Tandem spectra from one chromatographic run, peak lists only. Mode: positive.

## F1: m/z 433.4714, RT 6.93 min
{"peak_list": [[68.0196, 842], [121.0994, 579], [138.0539, 566], [206.0744, 644], [250.0882, 697], [275.1656, 1000], [276.1245, 592], [293.1331, 579], [293.1978, 631], [306.1109, 605], [313.2931, 631], [336.2157, 592], [353.7466, 895], [355.1777, 644], [363.2635, 579], [395.3291, 631], [402.2792, 816], [413.2042, 671]]}

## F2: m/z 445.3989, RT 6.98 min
{"peak_list": [[121.0622, 65], [222.1531, 80], [225.9267, 60], [227.9562, 57], [251.8725, 65], [271.1673, 73], [284.1375, 62], [292.0882, 60], [298.1283, 71], [306.1457, 71], [310.1873, 73], [324.2816, 65], [340.1421, 1000], [341.1482, 237], [342.1502, 75], [362.1797, 62], [389.6877, 60], [443.3378, 92]]}

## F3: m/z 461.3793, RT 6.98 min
{"peak_list": [[128.9550, 73], [131.0901, 79], [133.1027, 68], [134.0953, 69], [207.1871, 77], [289.0930, 91], [308.0497, 73], [343.1164, 79], [355.3502, 89], [356.1162, 1000], [357.1237, 521], [358.1138, 189], [359.1271, 76], [361.6573, 77], [400.8477, 69], [415.1886, 77], [436.7523, 77], [458.3165, 71]]}

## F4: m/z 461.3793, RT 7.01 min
{"peak_list": [[105.0657, 66], [134.0989, 65], [165.1700, 62], [217.9326, 57], [245.0043, 71], [245.9802, 63], [313.2691, 57], [316.2345, 59], [319.1215, 59], [339.1361, 82], [356.1170, 1000], [357.1212, 390], [358.1215, 201], [364.1637, 62], [420.7343, 58], [428.2217, 81], [441.1599, 73], [459.3509, 130]]}

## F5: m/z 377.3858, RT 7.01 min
{"peak_list": [[127.1471, 439], [157.1027, 449], [187.0727, 411], [188.1166, 449], [194.1356, 421], [211.0406, 393], [216.0712, 514], [216.1707, 365], [233.1261, 383], [247.1738, 411], [253.1540, 421], [269.1923, 383], [275.2132, 477], [301.1400, 551], [331.1590, 421], [357.3343, 477], [370.2035, 523], [375.2484, 1000]]}

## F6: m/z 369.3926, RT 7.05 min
{"peak_list": [[100.1139, 570], [106.0490, 535], [125.0577, 558], [133.1005, 546], [179.0899, 953], [201.1653, 593], [203.1033, 546], [207.0957, 651], [226.9541, 546], [231.1098, 581], [237.1138, 628], [245.1145, 1000], [260.1217, 546], [274.1016, 558], [301.1702, 546], [305.9198, 593], [315.1629, 663], [345.2135, 686]]}

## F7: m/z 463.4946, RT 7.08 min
{"peak_list": [[134.0940, 1000], [149.1301, 692], [165.0162, 590], [173.1376, 692], [219.0910, 590], [220.0168, 564], [244.9726, 654], [277.9196, 577], [317.1262, 603], [326.1296, 667], [339.1359, 590], [356.1102, 859], [373.1642, 564], [373.2142, 692], [381.2141, 731], [383.2169, 641], [421.3090, 834], [461.3460, 846]]}

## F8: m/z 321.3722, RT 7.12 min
{"peak_list": [[159.1119, 464], [167.1013, 443], [207.1743, 608], [240.9812, 485], [241.9553, 443], [257.1586, 495], [260.2054, 443], [260.9763, 681], [264.1362, 474], [269.7508, 546], [282.1591, 546], [297.0442, 578], [303.2287, 722], [304.2656, 526], [305.2524, 608], [311.1630, 464], [319.1819, 876], [319.2189, 1000]]}

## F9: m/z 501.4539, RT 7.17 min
{"peak_list": [[133.0999, 44], [147.1142, 47], [226.9489, 48], [257.1904, 39], [293.1916, 49], [321.1806, 448], [322.1844, 39], [353.2066, 62], [381.2033, 555], [382.2057, 182], [383.2172, 58], [413.2291, 160], [414.2328, 90], [441.2268, 1000], [442.2286, 338], [443.2329, 69], [479.2808, 36], [481.3436, 40]]}

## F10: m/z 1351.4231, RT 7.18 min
{"peak_list": [[197.1274, 732], [226.9643, 875], [311.1313, 1000], [321.2328, 875], [321.2685, 1000], [333.2298, 732], [395.2467, 732], [399.3320, 947], [499.0270, 732], [607.2429, 714], [635.0381, 750], [761.1373, 714], [812.3398, 804], [853.6876, 857], [909.6642, 786], [1110.6056, 893], [1218.4093, 696], [1283.6194, 732]]}

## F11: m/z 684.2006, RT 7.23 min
{"peak_list": [[142.0860, 260], [193.0917, 240], [298.1839, 250], [355.1897, 255], [394.1558, 240], [485.0092, 250], [545.1564, 245], [629.9290, 250], [651.8864, 363], [654.4249, 240], [667.9015, 1000], [668.4027, 672], [668.8923, 294], [672.9304, 299], [680.4376, 309], [681.3835, 338], [681.4212, 324], [681.4642, 279]]}

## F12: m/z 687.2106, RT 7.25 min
{"peak_list": [[140.1052, 75], [141.1104, 72], [158.9638, 69], [168.1046, 148], [345.2361, 77], [369.2393, 75], [393.0780, 69], [591.2516, 85], [619.3608, 75], [667.9010, 189], [668.4066, 251], [668.9146, 127], [670.9047, 117], [683.4423, 91], [683.9160, 1000], [684.4181, 818], [684.9150, 178], [685.4269, 300]]}

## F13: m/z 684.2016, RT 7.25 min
{"peak_list": [[168.0999, 287], [257.8515, 140], [379.7129, 131], [462.3177, 123], [523.2288, 129], [586.8712, 129], [629.8740, 127], [651.8970, 225], [652.3940, 201], [667.9040, 1000], [668.4001, 468], [668.9014, 258], [669.4251, 193], [669.6617, 125], [670.9162, 177], [672.1202, 151], [672.3162, 136], [681.3884, 300]]}

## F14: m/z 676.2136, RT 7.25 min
{"peak_list": [[114.0890, 128], [135.0795, 252], [142.0829, 190], [168.1000, 1000], [169.1080, 134], [321.2039, 200], [321.6967, 115], [376.3148, 111], [377.7444, 121], [447.7882, 169], [474.7915, 111], [535.3603, 107], [592.3983, 232], [592.8930, 202], [659.9189, 523], [660.4229, 542], [661.4342, 122], [674.4400, 121]]}

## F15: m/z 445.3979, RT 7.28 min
{"peak_list": [[95.0875, 68], [137.1530, 85], [150.0283, 59], [157.1075, 63], [158.9636, 81], [187.1040, 82], [199.1467, 58], [240.2401, 60], [273.2259, 62], [277.2004, 60], [306.1250, 62], [335.1756, 71], [340.1434, 1000], [341.1466, 157], [342.1487, 86], [344.1900, 65], [425.3393, 76], [443.3326, 122]]}

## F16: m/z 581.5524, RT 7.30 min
{"peak_list": [[112.9847, 214], [235.1232, 210], [319.1140, 182], [388.8714, 202], [400.2109, 206], [401.6891, 214], [407.2231, 214], [421.2411, 307], [435.2576, 246], [477.2699, 194], [478.1223, 198], [494.2639, 464], [495.2632, 351], [519.2258, 198], [553.2777, 222], [556.2366, 234], [579.2212, 230], [579.3857, 1000]]}

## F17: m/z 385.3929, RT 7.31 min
{"peak_list": [[143.0837, 102], [147.0815, 111], [218.1266, 125], [256.7244, 111], [257.1479, 967], [257.9214, 100], [288.9172, 102], [297.1822, 231], [298.1884, 1000], [299.1919, 242], [315.1914, 146], [330.1970, 107], [339.1928, 435], [340.1911, 209], [365.2805, 142], [367.2184, 198], [367.2973, 113], [383.2927, 175]]}

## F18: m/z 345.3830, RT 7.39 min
{"peak_list": [[97.0633, 319], [105.0697, 652], [134.0964, 347], [143.0838, 319], [147.0768, 354], [149.1327, 340], [151.1174, 404], [157.1024, 347], [175.0676, 418], [183.1200, 362], [239.1784, 390], [252.2315, 362], [262.1990, 376], [277.1740, 383], [307.1426, 326], [327.2241, 702], [330.2250, 326], [343.2222, 1000]]}

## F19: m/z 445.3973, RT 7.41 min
{"peak_list": [[143.0507, 69], [170.9639, 76], [195.9169, 89], [214.9175, 87], [219.0533, 70], [232.2156, 84], [317.1712, 79], [323.2002, 110], [340.1434, 1000], [341.1493, 247], [342.1511, 92], [351.2034, 72], [374.7083, 79], [383.2267, 84], [398.1919, 69], [402.6715, 76], [415.1369, 75], [443.3307, 298]]}

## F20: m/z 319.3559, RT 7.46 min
{"peak_list": [[125.0577, 228], [147.1106, 233], [147.9469, 243], [159.1294, 249], [163.1710, 323], [167.0806, 254], [167.1449, 228], [177.1333, 238], [193.1026, 312], [237.1813, 270], [275.1997, 640], [276.2030, 254], [286.9557, 307], [301.2325, 228], [303.2311, 333], [316.7158, 249], [317.1125, 312], [317.2068, 1000]]}

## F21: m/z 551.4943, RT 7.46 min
{"peak_list": [[131.0812, 272], [142.9411, 284], [220.9302, 325], [345.7833, 296], [395.7928, 284], [418.8732, 284], [449.1959, 373], [450.2442, 308], [461.2335, 1000], [463.2169, 1000], [481.7321, 296], [487.3738, 325], [495.9467, 290], [523.2659, 544], [548.8932, 355], [549.2455, 615], [549.3312, 485], [549.4481, 278]]}

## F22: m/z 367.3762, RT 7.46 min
{"peak_list": [[137.0249, 546], [137.0669, 455], [139.1153, 739], [177.1229, 1000], [185.0207, 523], [214.9161, 523], [223.1243, 455], [236.0671, 466], [251.1111, 512], [259.1951, 478], [285.1820, 659], [293.2153, 534], [313.9984, 546], [347.2575, 739], [352.3562, 466], [364.7067, 443], [365.1228, 466], [365.2238, 443]]}

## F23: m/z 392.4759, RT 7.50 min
{"peak_list": [[136.0727, 153], [137.0458, 118], [189.1604, 173], [220.1663, 161], [221.1746, 1000], [222.1781, 184], [236.1640, 483], [238.1814, 271], [250.1778, 142], [251.1777, 173], [276.1908, 223], [278.2052, 149], [290.2097, 231], [337.2335, 155], [345.2542, 140], [371.2068, 161], [374.3028, 504], [375.3068, 225]]}

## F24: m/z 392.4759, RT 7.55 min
{"peak_list": [[165.0575, 34], [175.1078, 34], [221.1734, 65], [222.1754, 68], [227.2272, 34], [236.1663, 42], [239.0453, 36], [240.1973, 44], [250.1781, 153], [261.1664, 56], [262.1783, 1000], [263.1806, 106], [313.1635, 40], [353.1899, 37], [374.3010, 164], [375.3105, 56], [377.3282, 46], [390.2191, 44]]}

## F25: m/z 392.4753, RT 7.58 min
{"peak_list": [[96.0526, 31], [97.0694, 34], [122.0586, 32], [164.0674, 42], [178.9491, 34], [184.0776, 31], [193.0801, 33], [221.1763, 45], [233.1728, 47], [236.1599, 34], [250.1762, 104], [251.1806, 46], [261.1684, 70], [262.1772, 1000], [263.1816, 174], [264.1828, 42], [337.0735, 31], [374.2996, 237]]}

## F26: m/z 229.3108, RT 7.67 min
{"peak_list": [[95.0824, 469], [103.0726, 1000], [109.0987, 352], [117.0919, 858], [131.1093, 377], [135.1151, 321], [139.1072, 389], [145.1230, 877], [145.9263, 469], [159.1347, 475], [169.0307, 661], [173.1524, 593], [175.0860, 383], [181.1611, 383], [187.1664, 352], [191.1837, 327], [194.1463, 370], [209.1913, 420]]}

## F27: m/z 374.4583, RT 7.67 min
{"peak_list": [[120.0921, 686], [130.1645, 616], [131.9574, 535], [144.9789, 1000], [166.0635, 511], [167.0856, 616], [191.1772, 616], [193.0831, 511], [209.1165, 558], [216.1381, 535], [219.0481, 663], [241.1230, 523], [252.1885, 732], [293.0004, 523], [315.2404, 546], [335.1510, 535], [371.2910, 511], [372.2502, 511]]}

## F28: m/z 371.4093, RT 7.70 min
{"peak_list": [[63.9134, 133], [119.0846, 130], [128.0708, 155], [131.9642, 155], [133.9858, 130], [135.1168, 130], [138.9814, 141], [148.1138, 133], [161.1389, 180], [269.2194, 133], [272.1350, 144], [273.1843, 219], [309.2178, 1000], [310.2222, 186], [320.1599, 155], [354.4096, 136], [362.1837, 169], [369.2389, 510]]}

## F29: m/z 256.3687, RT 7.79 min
{"peak_list": [[100.0721, 391], [101.0779, 424], [102.0888, 543], [116.1025, 391], [133.0845, 489], [160.0318, 565], [163.0464, 511], [165.9046, 1000], [188.9826, 381], [201.1682, 467], [202.0440, 424], [202.8680, 533], [212.2359, 424], [219.2032, 391], [220.1500, 381], [224.2075, 555], [238.1844, 555], [241.0490, 478]]}

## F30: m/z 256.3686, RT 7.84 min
{"peak_list": [[96.9398, 583], [107.0884, 666], [123.0827, 1000], [147.1129, 700], [155.1036, 800], [192.1414, 600], [195.9082, 916], [202.9189, 616], [202.9897, 633], [238.1228, 850], [254.0736, 616], [254.1801, 717]]}

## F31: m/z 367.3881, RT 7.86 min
{"peak_list": [[91.0506, 677], [111.0786, 919], [113.0524, 694], [131.9231, 871], [179.0605, 742], [193.0804, 742], [194.0788, 887], [223.0737, 742], [238.0707, 822], [249.8808, 758], [273.1174, 822], [287.1342, 677], [302.1482, 677], [306.1565, 677], [312.3783, 936], [324.2318, 1000], [365.1404, 952], [365.2444, 758]]}

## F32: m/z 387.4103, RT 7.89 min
{"peak_list": [[175.0809, 143], [178.0995, 169], [204.1091, 415], [213.1255, 112], [217.1184, 545], [221.1141, 373], [254.1169, 105], [257.1441, 184], [258.1570, 1000], [259.1608, 118], [275.1617, 128], [299.1599, 512], [300.1609, 164], [316.1590, 162], [369.2379, 260], [384.2240, 112], [385.2262, 184], [385.2795, 187]]}

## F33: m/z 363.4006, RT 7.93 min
{"peak_list": [[135.0766, 149], [233.1491, 53], [234.1589, 1000], [235.1608, 153], [245.1504, 43], [247.1669, 99], [249.1435, 59], [251.1563, 48], [263.1605, 56], [266.1473, 42], [274.1546, 38], [275.1611, 401], [276.1631, 76], [286.3109, 45], [305.2417, 48], [345.2399, 111], [346.2455, 114], [361.2366, 59]]}

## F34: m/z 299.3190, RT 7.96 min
{"peak_list": [[109.1017, 362], [125.0980, 401], [136.1183, 309], [139.1179, 342], [158.1212, 336], [164.1523, 336], [171.1436, 355], [172.1447, 349], [196.2125, 309], [214.9206, 303], [219.2225, 395], [220.2137, 1000], [237.2188, 836], [238.2225, 520], [255.2357, 559], [256.2385, 520], [266.1325, 408], [267.1755, 316]]}

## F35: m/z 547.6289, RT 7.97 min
{"peak_list": [[111.1209, 91], [143.0984, 85], [169.9016, 87], [173.0912, 92], [236.1624, 103], [287.1754, 91], [293.1778, 1000], [294.1811, 226], [295.1795, 139], [297.1682, 128], [297.9851, 99], [307.1329, 92], [311.1882, 746], [312.1952, 258], [329.2008, 149], [370.2155, 94], [545.3953, 167], [545.8062, 124]]}

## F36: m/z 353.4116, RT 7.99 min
{"peak_list": [[113.0781, 467], [121.1042, 419], [140.9995, 429], [147.1181, 419], [151.1519, 457], [170.9915, 553], [191.1419, 514], [200.0243, 486], [235.0749, 429], [249.1426, 533], [294.2048, 562], [305.2039, 467], [308.1476, 591], [309.1389, 753], [310.2093, 553], [317.1839, 438], [351.1849, 438], [351.2996, 1000]]}

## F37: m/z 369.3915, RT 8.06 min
{"peak_list": [[116.0693, 648], [134.0782, 338], [157.0729, 300], [200.0889, 300], [243.1454, 275], [277.1446, 285], [291.9291, 300], [293.1781, 440], [299.1971, 618], [300.1955, 401], [309.2155, 362], [311.1490, 430], [327.2302, 1000], [328.2315, 459], [331.2114, 536], [358.2415, 275], [367.2226, 831], [367.2806, 493]]}

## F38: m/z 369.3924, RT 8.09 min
{"peak_list": [[105.0657, 697], [123.1138, 712], [140.9142, 697], [177.0851, 591], [247.2050, 667], [250.1642, 727], [255.1076, 727], [290.1534, 591], [293.1813, 697], [294.0747, 652], [294.1737, 712], [300.1525, 591], [309.2248, 742], [311.1980, 591], [320.0712, 697], [333.1208, 606], [349.1848, 727], [367.2269, 1000]]}

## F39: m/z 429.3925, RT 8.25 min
{"peak_list": [[133.0992, 316], [156.0977, 290], [189.0496, 335], [192.0133, 284], [215.0530, 303], [216.9246, 290], [226.9476, 1000], [234.1557, 284], [241.1910, 297], [260.0530, 348], [311.3191, 284], [327.2339, 316], [328.1264, 329], [349.2690, 323], [365.1936, 348], [379.8394, 310], [411.3278, 297], [427.2547, 284]]}

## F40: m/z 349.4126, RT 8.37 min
{"peak_list": [[111.0796, 261], [149.0327, 255], [165.0817, 255], [186.0983, 267], [195.1114, 255], [211.1549, 255], [213.9574, 261], [245.2990, 306], [265.1060, 318], [282.1780, 255], [296.0698, 255], [301.2107, 255], [303.2309, 350], [313.2151, 306], [315.2822, 338], [331.2556, 287], [347.1676, 267], [347.2555, 1000]]}

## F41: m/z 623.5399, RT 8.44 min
{"peak_list": [[293.1769, 646], [325.2208, 593], [472.2153, 699], [475.2201, 761], [476.2618, 1000], [477.2297, 540], [503.2401, 761], [504.2461, 549], [515.2401, 646], [515.3202, 655], [531.2377, 690], [549.2513, 903], [550.2527, 664], [551.2589, 823], [559.2297, 664], [592.4003, 637], [620.4462, 540], [621.4124, 620]]}

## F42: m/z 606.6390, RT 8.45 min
{"peak_list": [[485.2360, 173], [487.2066, 97], [513.2272, 107], [515.2462, 165], [516.2451, 103], [522.2533, 128], [523.2534, 97], [531.2395, 904], [532.2436, 226], [541.2244, 102], [549.2455, 196], [550.2613, 122], [551.2626, 120], [559.2342, 655], [560.2352, 244], [577.2428, 191], [591.2597, 1000], [592.2635, 374]]}

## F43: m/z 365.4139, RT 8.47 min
{"peak_list": [[149.0927, 274], [179.1049, 116], [193.1171, 122], [210.1068, 86], [222.1569, 282], [223.1769, 78], [232.0023, 89], [237.1430, 126], [263.1613, 1000], [264.1654, 227], [279.2311, 114], [287.3177, 85], [294.0978, 83], [311.6713, 83], [320.3197, 79], [321.1268, 75], [347.2540, 185], [348.2636, 165]]}

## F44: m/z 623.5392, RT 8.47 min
{"peak_list": [[377.1574, 441], [433.2458, 441], [477.2238, 830], [485.2386, 576], [489.2400, 585], [500.2213, 669], [503.2458, 924], [523.2197, 627], [531.2399, 1000], [532.2277, 779], [535.2289, 559], [536.2216, 475], [541.2189, 483], [551.2670, 881], [559.2368, 534], [577.2437, 788], [577.2985, 449], [605.2692, 458]]}

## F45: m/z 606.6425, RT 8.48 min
{"peak_list": [[226.9532, 209], [459.2234, 204], [477.2242, 217], [485.2408, 165], [515.2476, 360], [517.2287, 185], [519.2309, 185], [531.2404, 842], [532.2435, 239], [549.2502, 283], [550.2497, 677], [551.2496, 281], [559.2327, 1000], [560.2329, 456], [577.2479, 202], [591.2573, 833], [592.2585, 401], [603.4039, 167]]}

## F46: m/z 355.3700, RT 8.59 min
{"peak_list": [[132.9847, 746], [141.1333, 825], [149.1293, 714], [158.9702, 762], [166.8405, 857], [220.9470, 730], [245.0656, 809], [266.0435, 699], [275.1231, 699], [275.1826, 841], [293.1805, 984], [295.1942, 1000], [325.2043, 1000], [325.6662, 889], [331.2995, 714], [335.2992, 746], [337.2368, 873], [353.2827, 714]]}

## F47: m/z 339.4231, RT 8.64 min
{"peak_list": [[131.0031, 292], [157.0846, 319], [166.9336, 354], [195.0483, 326], [204.9961, 326], [256.1224, 278], [259.0894, 306], [259.2785, 306], [267.1198, 382], [276.1152, 382], [277.2173, 319], [299.1552, 375], [300.1734, 340], [311.1842, 285], [319.2140, 424], [322.3112, 354], [328.6835, 326], [337.1078, 1000]]}

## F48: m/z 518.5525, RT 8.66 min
{"peak_list": [[155.0657, 410], [276.1576, 369], [314.1286, 385], [357.3679, 361], [362.7977, 394], [363.2299, 385], [395.2191, 361], [395.7098, 385], [421.2447, 541], [421.8676, 377], [440.7715, 402], [475.9936, 377], [481.3922, 410], [507.3463, 394], [511.3719, 402], [515.3383, 467], [515.8713, 828], [516.3729, 1000]]}

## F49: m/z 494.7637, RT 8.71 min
{"peak_list": [[140.0715, 712], [166.0862, 672], [167.0673, 589], [188.1079, 603], [220.9396, 754], [226.9539, 1000], [229.0813, 575], [255.1361, 657], [321.0406, 562], [357.2332, 562], [373.2079, 726], [374.2158, 726], [393.2444, 685], [451.3587, 617], [474.8014, 740], [478.3461, 699], [480.3676, 644], [491.3751, 712]]}

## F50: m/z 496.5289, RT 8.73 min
{"peak_list": [[158.9625, 79], [169.0150, 67], [197.1384, 48], [226.9477, 138], [259.1377, 47], [362.9181, 68], [369.2822, 52], [375.1251, 51], [379.1712, 47], [430.6504, 56], [431.1668, 55], [435.8360, 50], [458.2059, 47], [466.3242, 48], [466.5691, 56], [485.8420, 71], [494.4478, 48], [494.5647, 1000]]}

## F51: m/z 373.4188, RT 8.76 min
{"peak_list": [[126.8996, 541], [149.0982, 608], [151.1144, 473], [215.0978, 554], [293.1814, 1000], [295.1917, 500], [321.1118, 649], [331.2642, 662], [353.3435, 595], [370.4260, 514], [371.1567, 446], [371.2154, 676], [371.2546, 811], [371.4262, 581]]}

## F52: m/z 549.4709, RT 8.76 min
{"peak_list": [[113.1110, 280], [198.1228, 319], [218.0996, 286], [230.0853, 275], [235.1384, 247], [244.9480, 247], [330.9130, 291], [373.2743, 280], [448.2427, 264], [493.2665, 247], [519.7767, 335], [520.1396, 302], [521.2544, 1000], [521.3748, 407], [522.2457, 363], [530.8684, 280], [547.3401, 665], [547.3851, 396]]}

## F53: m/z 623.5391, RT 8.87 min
{"peak_list": [[475.2079, 197], [476.2234, 409], [477.2291, 256], [478.2303, 209], [485.2338, 268], [503.2445, 347], [515.2466, 326], [516.2425, 218], [521.2551, 362], [531.2394, 1000], [532.2434, 546], [549.2488, 328], [550.2568, 909], [551.2629, 870], [559.2336, 675], [560.2379, 424], [605.2770, 843], [606.2757, 254]]}

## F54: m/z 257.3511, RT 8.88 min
{"peak_list": [[77.0982, 249], [103.0735, 1000], [117.0899, 540], [125.0958, 253], [131.1035, 390], [135.1196, 235], [139.1113, 329], [139.1488, 239], [145.1221, 582], [153.1232, 272], [168.9578, 244], [174.1390, 235], [187.1664, 488], [201.1807, 300], [202.2304, 296], [215.1981, 484], [219.2155, 376], [220.2028, 249]]}

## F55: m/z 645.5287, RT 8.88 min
{"peak_list": [[113.0601, 269], [301.2107, 409], [309.1458, 269], [311.1629, 322], [330.1821, 281], [377.1777, 264], [389.1942, 244], [391.2657, 227], [537.2316, 1000], [538.2334, 529], [558.2351, 231], [581.2148, 264], [607.4238, 376], [625.4362, 335], [626.4232, 285], [631.6152, 231], [639.3855, 244], [643.4204, 405]]}

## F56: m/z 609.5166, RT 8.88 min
{"peak_list": [[267.1423, 305], [284.2922, 345], [296.1154, 310], [462.2014, 425], [463.2125, 425], [476.2417, 379], [477.2279, 345], [492.2680, 328], [521.2311, 466], [536.2347, 408], [550.2572, 1000], [551.2662, 523], [552.2632, 391], [566.3997, 374], [606.3983, 339], [607.2491, 333], [607.4207, 575], [609.5168, 339]]}

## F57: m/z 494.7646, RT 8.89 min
{"peak_list": [[155.1502, 745], [157.0945, 891], [168.0253, 727], [222.9130, 981], [280.9736, 745], [283.1760, 854], [328.0774, 782], [330.2110, 782], [338.2104, 1000], [367.2082, 691], [407.1805, 872], [409.2913, 782], [419.1967, 727], [419.2790, 782], [420.2901, 691], [471.9005, 818], [478.5013, 800], [481.6591, 818]]}

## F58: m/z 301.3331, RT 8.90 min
{"peak_list": [[57.0563, 113], [154.1726, 97], [159.1387, 109], [207.2042, 102], [224.0791, 88], [226.1780, 122], [239.2387, 182], [240.2430, 236], [243.1387, 95], [257.2465, 293], [258.2496, 1000], [259.2531, 222], [260.2550, 109], [275.2526, 92], [276.2604, 143], [283.1994, 120], [285.2794, 95], [288.0691, 92]]}

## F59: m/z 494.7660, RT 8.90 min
{"peak_list": [[158.9631, 919], [195.1010, 780], [226.9508, 760], [242.2709, 1000], [247.1734, 800], [295.2086, 940], [313.2021, 800], [323.2511, 880], [332.2862, 840], [369.1133, 860], [369.2089, 780], [377.1970, 860], [425.2851, 800], [437.3071, 780], [449.3398, 860], [455.1118, 980], [479.3647, 980], [481.3010, 860]]}

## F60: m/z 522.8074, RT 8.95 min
{"peak_list": [[195.1257, 628], [210.9558, 526], [221.1720, 526], [229.1621, 731], [302.1099, 564], [315.2333, 615], [356.1237, 539], [389.0600, 539], [389.2445, 692], [390.7260, 564], [397.1835, 847], [421.9554, 782], [450.2043, 564], [450.7829, 539], [502.7417, 551], [503.4602, 577], [520.8616, 590], [521.1738, 1000]]}

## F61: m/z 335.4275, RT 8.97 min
{"peak_list": [[100.0731, 577], [117.0727, 718], [137.8544, 662], [141.1330, 634], [149.0930, 704], [151.1483, 676], [239.9189, 662], [265.9620, 634], [276.2136, 718], [294.2242, 591], [294.3267, 620], [295.1948, 845], [296.2244, 662], [301.2596, 704], [303.7376, 662], [313.2044, 930], [316.0853, 1000], [333.1640, 676]]}

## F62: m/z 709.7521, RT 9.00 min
{"peak_list": [[200.0317, 478], [229.1441, 1000], [285.2455, 609], [295.1927, 522], [315.2829, 554], [415.2178, 718], [429.2546, 554], [474.3684, 652], [483.3195, 489], [500.3963, 652], [538.2701, 522], [555.3138, 511], [579.4814, 620], [688.4128, 522], [690.3982, 489], [707.1885, 631], [707.4214, 489], [707.6278, 500]]}

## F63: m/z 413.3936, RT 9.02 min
{"peak_list": [[95.0846, 289], [140.9770, 321], [167.1080, 327], [195.0423, 283], [239.1798, 277], [266.1411, 352], [273.1828, 321], [274.8858, 308], [300.1727, 283], [327.2628, 333], [328.2499, 308], [353.2527, 289], [358.2260, 289], [367.1618, 277], [369.2619, 327], [371.1646, 1000], [394.3650, 289], [411.3153, 384]]}

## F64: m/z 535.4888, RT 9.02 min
{"peak_list": [[339.1290, 308], [433.1995, 628], [435.2540, 591], [446.1265, 266], [447.2142, 1000], [448.2132, 591], [448.2549, 266], [449.2675, 271], [462.2357, 442], [487.2469, 351], [497.2421, 303], [506.2258, 617], [507.2777, 883], [508.2377, 420], [515.2404, 271], [517.2592, 404], [533.2518, 649], [533.3763, 303]]}

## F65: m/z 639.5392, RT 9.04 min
{"peak_list": [[256.9888, 162], [283.2225, 168], [368.8147, 178], [465.2213, 489], [480.2433, 279], [482.7246, 175], [502.2244, 171], [503.2403, 292], [504.2465, 178], [505.2857, 197], [521.2624, 213], [535.2479, 184], [565.2449, 1000], [566.2496, 527], [580.2794, 248], [636.4506, 403], [637.2743, 279], [637.4144, 194]]}

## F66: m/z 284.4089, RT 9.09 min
{"peak_list": [[123.1151, 317], [129.0899, 386], [135.1151, 345], [139.1109, 345], [149.8668, 331], [153.1249, 572], [155.1054, 331], [167.1399, 531], [167.1597, 338], [181.1524, 352], [209.0845, 359], [209.1894, 372], [218.2022, 324], [241.8464, 324], [246.1420, 345], [247.2413, 559], [248.2444, 462], [265.2561, 1000]]}

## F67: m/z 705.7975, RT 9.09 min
{"peak_list": [[157.0944, 450], [158.9648, 1000], [226.9511, 590], [236.1449, 600], [277.2235, 530], [281.0568, 450], [284.1611, 440], [337.1753, 430], [444.1286, 430], [494.5750, 660], [509.3358, 440], [529.9146, 520], [557.2196, 530], [558.1595, 430], [593.4080, 490], [654.9000, 460], [693.3664, 430], [702.4819, 460]]}

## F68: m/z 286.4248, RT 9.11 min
{"peak_list": [[102.0877, 133], [119.0836, 119], [163.1090, 107], [217.1127, 116], [220.9278, 128], [230.1360, 139], [248.2377, 116], [251.0737, 101], [268.2910, 128], [269.2272, 133], [274.8427, 142], [283.8823, 128], [284.2958, 1000], [284.3454, 107]]}

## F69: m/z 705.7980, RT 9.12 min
{"peak_list": [[138.0554, 543], [180.0409, 580], [185.1145, 704], [193.0826, 543], [216.9280, 630], [226.9506, 1000], [227.9586, 728], [261.2069, 568], [277.1204, 555], [341.0259, 568], [342.3317, 605], [385.1329, 555], [398.2706, 555], [447.2912, 568], [477.1790, 642], [479.3374, 630], [652.8483, 555], [702.4903, 555]]}

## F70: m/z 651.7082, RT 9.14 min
{"peak_list": [[148.1202, 350], [207.1070, 350], [280.1264, 350], [294.1388, 388], [322.1381, 401], [333.7162, 344], [347.2126, 401], [406.0441, 357], [427.2446, 363], [435.2356, 650], [436.2457, 357], [447.2340, 930], [448.2355, 509], [493.8001, 401], [531.3270, 490], [549.3382, 1000], [550.2573, 465], [551.2631, 535]]}

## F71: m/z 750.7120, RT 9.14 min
{"peak_list": [[171.1111, 84], [199.1628, 91], [226.9510, 77], [288.9168, 77], [335.0589, 79], [343.2344, 93], [421.7141, 86], [430.7768, 86], [469.2921, 77], [505.2073, 108], [577.5186, 82], [596.2705, 79], [656.8457, 79], [693.3407, 138], [709.3804, 1000], [710.3826, 573], [711.3779, 497], [712.3799, 213]]}

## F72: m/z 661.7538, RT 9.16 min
{"peak_list": [[107.9644, 405], [121.1051, 405], [163.8672, 432], [212.0467, 468], [226.9508, 1000], [311.1517, 414], [330.2754, 504], [337.1894, 423], [354.3083, 459], [456.8402, 405], [517.8716, 432], [524.8095, 423], [551.7039, 459], [559.3533, 450], [596.0033, 513], [603.3516, 459], [608.7303, 468], [659.4568, 531]]}

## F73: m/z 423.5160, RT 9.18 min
{"peak_list": [[113.0239, 625], [119.0814, 636], [121.0954, 944], [133.0963, 602], [135.1125, 614], [159.0630, 602], [159.1149, 989], [161.1317, 830], [175.1457, 818], [189.1622, 602], [201.1633, 1000], [249.1885, 614], [257.2341, 580], [288.9189, 887], [297.2564, 625], [367.3048, 773], [393.3443, 682], [421.2270, 716]]}

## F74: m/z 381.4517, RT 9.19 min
{"peak_list": [[97.0740, 810], [109.0994, 810], [111.1132, 690], [127.1122, 948], [196.0828, 655], [201.1644, 724], [205.0666, 793], [239.9989, 690], [247.1540, 724], [251.0421, 724], [257.1193, 690], [267.8869, 1000], [313.1801, 673], [339.6529, 983], [365.3030, 690], [365.3456, 845], [373.2297, 759], [378.7977, 759]]}

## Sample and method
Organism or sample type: Cyanobacteria
Acquired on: maXis
Preparation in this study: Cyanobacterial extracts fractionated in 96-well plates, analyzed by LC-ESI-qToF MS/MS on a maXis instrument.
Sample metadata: method: LC-ESI-qToF MS/MS, maXis
Dataset: Cyanobacteria
Repository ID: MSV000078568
